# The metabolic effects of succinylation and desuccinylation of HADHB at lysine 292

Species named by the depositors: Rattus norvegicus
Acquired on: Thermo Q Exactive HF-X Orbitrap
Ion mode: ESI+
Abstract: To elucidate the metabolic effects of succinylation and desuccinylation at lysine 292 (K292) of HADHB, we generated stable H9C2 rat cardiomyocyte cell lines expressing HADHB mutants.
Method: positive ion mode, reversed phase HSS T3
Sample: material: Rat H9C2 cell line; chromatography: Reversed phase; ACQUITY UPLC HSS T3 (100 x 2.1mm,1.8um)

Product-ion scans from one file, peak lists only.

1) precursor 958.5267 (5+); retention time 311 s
906.147 = 100
785.436 = 95
832.644 = 94
1123.612 = 94
774.631 = 82
501.619 = 81

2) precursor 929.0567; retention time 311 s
899.304 = 100
474.989 = 93

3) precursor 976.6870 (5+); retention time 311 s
1558.601 = 100
1693.309 = 98
354.082 = 73

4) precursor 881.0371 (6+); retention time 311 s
444.230 = 100
608.307 = 88
426.213 = 82
745.376 = 73
373.190 = 69
520.249 = 61
755.885 = 60
756.376 = 58
608.822 = 58
942.458 = 53
858.454 = 51
707.355 = 51
756.130 = 49
1286.618 = 49
372.186 = 49
796.395 = 48
609.307 = 48
823.385 = 47

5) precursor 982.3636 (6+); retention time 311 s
1349.364 = 100
2719.318 = 95
1341.523 = 83
828.455 = 80
906.088 = 76
1383.467 = 75
608.500 = 75
480.844 = 74

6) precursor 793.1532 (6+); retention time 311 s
426.213 = 100
1119.057 = 90
358.180 = 90
756.398 = 89
608.323 = 89
444.230 = 89
342.154 = 81
858.454 = 78
1230.554 = 78
372.186 = 74
923.492 = 73
713.596 = 73
862.926 = 70
354.719 = 69
658.374 = 66
381.403 = 65

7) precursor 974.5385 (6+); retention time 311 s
547.353 = 100
5251.489 = 35
2139.525 = 30

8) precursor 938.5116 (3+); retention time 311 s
301.022 = 100
226.119 = 60
231.121 = 52
199.107 = 46
201.122 = 45
226.156 = 44
195.086 = 39
240.135 = 39
228.137 = 35
715.359 = 35
327.091 = 34
295.144 = 34
641.635 = 34
195.112 = 34
235.118 = 33
285.704 = 31

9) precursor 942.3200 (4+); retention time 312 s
301.050 = 100
3272.434 = 44
1110.506 = 43
1240.297 = 42
2004.353 = 41
931.010 = 40
301.302 = 38
664.547 = 35

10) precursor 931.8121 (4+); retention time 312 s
301.044 = 100
1267.609 = 42
1220.514 = 32
301.005 = 32
515.066 = 32
796.396 = 30
809.462 = 27
743.414 = 26

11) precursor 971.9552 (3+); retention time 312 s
301.033 = 100
1359.908 = 36
227.101 = 33
240.131 = 29
532.130 = 29
226.119 = 24
208.112 = 21

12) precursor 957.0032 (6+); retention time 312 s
3391.968 = 100
2876.361 = 95
905.386 = 92
749.412 = 79
551.806 = 76
